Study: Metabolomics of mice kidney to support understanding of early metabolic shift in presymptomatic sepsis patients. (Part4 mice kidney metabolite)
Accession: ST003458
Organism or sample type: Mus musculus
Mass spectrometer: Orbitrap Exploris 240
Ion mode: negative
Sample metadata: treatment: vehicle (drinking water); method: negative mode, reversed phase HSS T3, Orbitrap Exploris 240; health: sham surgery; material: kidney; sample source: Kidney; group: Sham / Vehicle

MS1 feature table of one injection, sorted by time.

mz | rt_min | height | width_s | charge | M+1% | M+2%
188.002 | 4.70 | 7.1e4 | 3 | - | - | -
237.934 | 4.71 | 2.9e5 | 3 | 1 | 7 | 33
227.905 | 4.71 | 2.6e5 | 3 | - | - | -
247.962 | 4.71 | 2.1e5 | 3 | - | - | -
229.902 | 4.71 | 1.5e5 | 3 | - | - | -
73.030 | 4.71 | 6.4e4 | 3 | - | - | -
258.182 | 4.73 | 4.5e5 | 3 | 1 | 10 | -
207.837 | 4.73 | 3.6e5 | 18 | - | - | -
161.045 | 4.73 | 3.0e5 | 3 | - | - | -
229.874 | 4.73 | 2.4e5 | 29 | - | - | -
256.955 | 4.73 | 1.2e5 | 32 | - | - | -
187.873 | 4.73 | 8.8e4 | 19 | - | - | -
153.913 | 4.73 | 6.9e4 | 20 | - | - | -
336.859 | 4.74 | 2.1e5 | 28 | - | - | -
180.973 | 4.74 | 1.5e5 | 30 | - | - | -
249.934 | 4.74 | 1.3e5 | 4 | - | - | -
134.988 | 4.74 | 7.9e4 | 32 | - | - | -
259.962 | 4.74 | 7.3e4 | 3 | - | - | -
201.088 | 4.74 | 6.4e4 | 3 | - | - | -
126.881 | 4.75 | 2.2e5 | 26 | - | - | -
155.874 | 4.75 | 2.2e5 | 27 | - | - | -
170.871 | 4.75 | 2.1e5 | 26 | - | - | -
164.836 | 4.75 | 1.7e5 | 27 | - | - | -
183.848 | 4.75 | 1.6e5 | 19 | - | - | -
157.872 | 4.75 | 1.5e5 | 27 | - | - | -
128.878 | 4.75 | 1.4e5 | 26 | - | - | -
187.861 | 4.75 | 1.4e5 | 26 | - | - | -
136.863 | 4.75 | 1.1e5 | 27 | - | - | -
185.845 | 4.75 | 9.7e4 | 26 | - | - | -
249.091 | 4.75 | 9.7e4 | 3 | - | - | -
189.858 | 4.75 | 8.6e4 | 14 | - | - | -
197.890 | 4.75 | 6.6e4 | 22 | - | - | -
356.000 | 4.76 | 3.1e5 | 3 | - | - | -
292.167 | 4.76 | 2.5e5 | 4 | 1 | 17 | -
366.028 | 4.76 | 2.2e5 | 3 | - | - | -
269.126 | 4.76 | 1.9e5 | 3 | - | - | -
376.057 | 4.76 | 1.9e5 | 3 | - | - | -
357.997 | 4.76 | 1.8e5 | 3 | - | - | -
187.109 | 4.76 | 1.4e5 | 3 | - | - | -
331.060 | 4.76 | 7.7e4 | 3 | - | - | -
486.268 | 4.77 | 1.2e5 | 3 | - | - | -
373.173 | 4.77 | 9.2e4 | 3 | - | - | -
219.863 | 4.78 | 1.1e5 | 18 | - | - | -
257.819 | 4.78 | 1.0e5 | 18 | - | - | -
123.902 | 4.78 | 1.0e5 | 17 | - | - | -
238.875 | 4.78 | 8.5e4 | 18 | - | - | -
199.899 | 4.78 | 8.4e4 | 18 | - | - | -
132.868 | 4.79 | 3.7e5 | 27 | - | - | -
134.865 | 4.79 | 3.0e5 | 27 | - | - | -
465.787 | 4.79 | 6.7e4 | 28 | - | - | -
337.044 | 4.81 | 4.8e5 | 3 | - | - | -
274.141 | 4.81 | 1.1e5 | 3 | 1 | 14 | -
301.131 | 4.81 | 6.6e4 | 3 | - | - | -
180.900 | 4.83 | 2.1e5 | 26 | - | - | -
286.188 | 4.83 | 2.0e5 | 3 | 1 | 13 | -
205.840 | 4.85 | 3.4e5 | 18 | - | - | -
386.205 | 4.85 | 6.6e4 | 2 | - | - | -
309.109 | 4.86 | 1.8e5 | 3 | - | - | -
415.231 | 4.86 | 9.8e4 | 3 | - | - | -
197.808 | 4.86 | 9.6e4 | 18 | - | - | -
193.877 | 4.86 | 7.3e4 | 26 | - | - | -
219.845 | 4.88 | 2.3e5 | 19 | - | - | -
221.842 | 4.88 | 1.6e5 | 19 | - | - | -
170.833 | 4.88 | 1.1e5 | 20 | - | - | -
238.858 | 4.88 | 1.0e5 | 23 | - | - | -
231.871 | 4.88 | 8.9e4 | 26 | - | - | -
277.086 | 4.88 | 7.9e4 | 4 | - | - | -
240.855 | 4.88 | 7.4e4 | 19 | - | - | -
182.897 | 4.88 | 7.1e4 | 25 | - | - | -
304.151 | 4.89 | 5.0e5 | 3 | 1 | 12 | -
255.822 | 4.89 | 1.0e5 | 18 | - | - | -
258.146 | 4.89 | 8.5e4 | 3 | - | - | -
100.934 | 4.90 | 3.7e5 | 3 | - | - | -
376.066 | 4.90 | 1.3e5 | 3 | - | - | -
144.923 | 4.90 | 1.0e5 | 8 | - | - | -
195.811 | 4.90 | 9.6e4 | 18 | - | - | -
279.944 | 4.90 | 9.0e4 | 4 | - | - | -
269.915 | 4.90 | 8.3e4 | 3 | - | - | -
85.947 | 4.90 | 7.3e4 | 5 | - | - | -
119.908 | 4.90 | 6.7e4 | 3 | - | - | -
289.973 | 4.90 | 6.7e4 | 4 | - | - | -
248.903 | 4.90 | 6.6e4 | 16 | - | - | -
123.878 | 4.90 | 6.5e4 | 18 | - | - | -
239.903 | 4.92 | 1.6e5 | 31 | - | - | -
162.042 | 4.92 | 1.2e5 | 3 | - | - | -
341.060 | 4.93 | 4.2e5 | 3 | - | - | -
361.961 | 4.93 | 3.4e5 | 3 | - | - | -
371.990 | 4.93 | 2.9e5 | 3 | - | - | -
351.932 | 4.93 | 2.4e5 | 3 | - | - | -
227.067 | 4.93 | 2.4e5 | 3 | - | - | -
353.929 | 4.93 | 1.6e5 | 2 | - | - | -
263.044 | 4.93 | 1.5e5 | 3 | - | - | -
119.036 | 4.93 | 1.3e5 | 3 | - | - | -
273.073 | 4.93 | 1.1e5 | 3 | - | - | -
363.958 | 4.93 | 8.6e4 | 3 | - | - | -
163.026 | 4.93 | 6.4e4 | 3 | - | - | -
251.104 | 4.96 | 1.4e5 | 3 | - | - | -
302.136 | 4.96 | 9.5e4 | 3 | - | - | -
326.830 | 4.96 | 8.6e4 | 26 | - | - | -
307.856 | 4.97 | 1.2e5 | 28 | - | - | -
387.188 | 4.97 | 1.1e5 | 3 | - | - | -
219.077 | 4.97 | 6.8e4 | 3 | - | - | -
227.894 | 4.98 | 4.5e5 | 19 | - | - | -
137.899 | 4.98 | 3.5e5 | 19 | - | - | -
197.902 | 4.98 | 2.4e5 | 24 | - | - | -
163.847 | 4.98 | 1.4e5 | 18 | - | - | -
161.850 | 4.98 | 1.4e5 | 18 | - | - | -
211.918 | 4.98 | 1.4e5 | 19 | - | - | -
123.902 | 4.98 | 1.1e5 | 10 | - | - | -
209.834 | 4.98 | 1.1e5 | 18 | - | - | -
167.928 | 4.98 | 8.7e4 | 15 | - | - | -
129.867 | 4.98 | 8.6e4 | 15 | - | - | -
148.879 | 4.98 | 8.1e4 | 15 | - | - | -
223.902 | 4.98 | 7.6e4 | 24 | - | - | -
303.913 | 4.98 | 7.1e4 | 15 | - | - | -
293.885 | 4.98 | 7.1e4 | 15 | - | - | -
133.907 | 4.98 | 7.0e4 | 19 | - | - | -
325.989 | 5.00 | 5.5e5 | 3 | - | - | -
327.986 | 5.00 | 3.6e5 | 3 | - | - | -
237.088 | 5.00 | 3.0e5 | 3 | - | - | -
492.145 | 5.00 | 2.3e5 | 2 | - | - | -
383.114 | 5.00 | 1.8e5 | 3 | - | - | -
290.013 | 5.00 | 1.2e5 | 3 | - | - | -
288.156 | 5.02 | 3.4e5 | 3 | 1 | 12 | -
136.910 | 5.02 | 2.4e5 | 26 | - | - | -
300.041 | 5.02 | 1.6e5 | 3 | - | - | -
291.021 | 5.02 | 1.6e5 | 3 | - | - | -
301.050 | 5.02 | 1.5e5 | 3 | - | - | -
326.997 | 5.02 | 1.3e5 | 3 | - | - | -
172.868 | 5.02 | 1.3e5 | 26 | - | - | -
138.907 | 5.02 | 7.4e4 | 26 | - | - | -
248.887 | 5.02 | 7.3e4 | 26 | - | - | -
328.995 | 5.02 | 7.1e4 | 3 | - | - | -
349.868 | 5.02 | 6.6e4 | 27 | - | - | -
245.097 | 5.03 | 1.4e5 | 3 | - | - | -
386.113 | 5.03 | 1.2e5 | 3 | - | - | -
430.194 | 5.03 | 8.5e4 | 3 | - | - | -
474.184 | 5.04 | 9.8e4 | 3 | - | - | -
358.047 | 5.04 | 7.7e4 | 2 | - | - | -
391.938 | 5.05 | 3.2e5 | 5 | 1 | 23 | 74
411.996 | 5.05 | 3.2e5 | 4 | - | - | -
401.967 | 5.05 | 1.8e5 | 5 | - | - | -
335.061 | 5.05 | 1.4e5 | 3 | - | - | -
557.136 | 5.05 | 1.0e5 | 3 | - | - | -
413.004 | 5.06 | 3.1e5 | 3 | 1 | 15 | 22
320.173 | 5.06 | 3.1e5 | 3 | - | - | -
571.131 | 5.06 | 2.0e5 | 3 | - | - | -
431.063 | 5.06 | 1.6e5 | 3 | - | - | -
589.073 | 5.06 | 1.5e5 | 3 | - | - | -
205.035 | 5.06 | 1.3e5 | 3 | - | - | -
588.066 | 5.06 | 1.1e5 | 3 | - | - | -
326.057 | 5.06 | 8.9e4 | 3 | - | - | -
366.998 | 5.06 | 8.2e4 | 3 | - | - | -
408.001 | 5.06 | 6.7e4 | 3 | - | - | -
229.937 | 5.06 | 6.6e4 | 7 | - | - | -
185.947 | 5.06 | 6.5e4 | 6 | - | - | -
459.996 | 5.07 | 3.8e5 | 3 | 1 | 16 | -
484.936 | 5.07 | 2.4e5 | 3 | - | - | -
485.944 | 5.07 | 2.2e5 | 3 | - | - | -
487.941 | 5.07 | 1.4e5 | 3 | - | - | -
501.000 | 5.07 | 1.4e5 | 3 | - | - | -
486.932 | 5.07 | 1.3e5 | 3 | - | - | -
682.071 | 5.07 | 1.2e5 | 3 | - | - | -
428.059 | 5.07 | 1.2e5 | 3 | - | - | -
650.132 | 5.07 | 6.8e4 | 3 | - | - | -
449.968 | 5.08 | 2.1e5 | 3 | - | - | -
415.231 | 5.08 | 1.3e5 | 3 | - | - | -
559.922 | 5.08 | 9.3e4 | 3 | - | - | -
504.994 | 5.08 | 9.1e4 | 3 | - | - | -
494.965 | 5.08 | 6.7e4 | 3 | - | - | -
386.139 | 5.09 | 3.0e5 | 3 | - | - | -
272.162 | 5.09 | 9.1e4 | 3 | - | - | -
128.878 | 5.09 | 9.1e4 | 2 | - | - | -
417.163 | 5.09 | 9.0e4 | 3 | - | - | -
267.098 | 5.10 | 1.8e5 | 4 | - | - | -
464.226 | 5.10 | 1.2e5 | 3 | - | - | -
282.084 | 5.12 | 2.4e5 | 3 | - | - | -
187.109 | 5.13 | 5.0e5 | 3 | - | - | -
432.124 | 5.13 | 4.3e5 | 3 | 1 | 15 | -
227.894 | 5.13 | 3.4e5 | 25 | - | - | -
354.107 | 5.13 | 2.1e5 | 3 | - | - | -
129.936 | 5.13 | 2.0e5 | 3 | - | - | -
197.902 | 5.13 | 1.9e5 | 16 | - | - | -
318.131 | 5.13 | 1.3e5 | 3 | - | - | -
381.126 | 5.13 | 1.3e5 | 3 | - | - | -
101.941 | 5.13 | 1.1e5 | 15 | - | - | -
330.167 | 5.13 | 9.4e4 | 3 | - | - | -
219.863 | 5.13 | 8.4e4 | 16 | - | - | -
199.899 | 5.13 | 8.0e4 | 15 | - | - | -
329.183 | 5.13 | 7.8e4 | 3 | - | - | -
144.923 | 5.13 | 7.6e4 | 9 | - | - | -
163.941 | 5.13 | 7.4e4 | 19 | - | - | -
102.934 | 5.13 | 6.5e4 | 52 | - | - | -
325.989 | 5.14 | 4.9e5 | 3 | 1 | 15 | 57
428.215 | 5.14 | 1.5e5 | 3 | - | - | -
301.050 | 5.14 | 1.2e5 | 3 | - | - | -
300.042 | 5.14 | 1.1e5 | 3 | - | - | -
290.013 | 5.14 | 7.7e4 | 3 | - | - | -
511.793 | 5.14 | 7.3e4 | 19 | 1 | 28 | -
291.021 | 5.14 | 6.8e4 | 3 | - | - | -
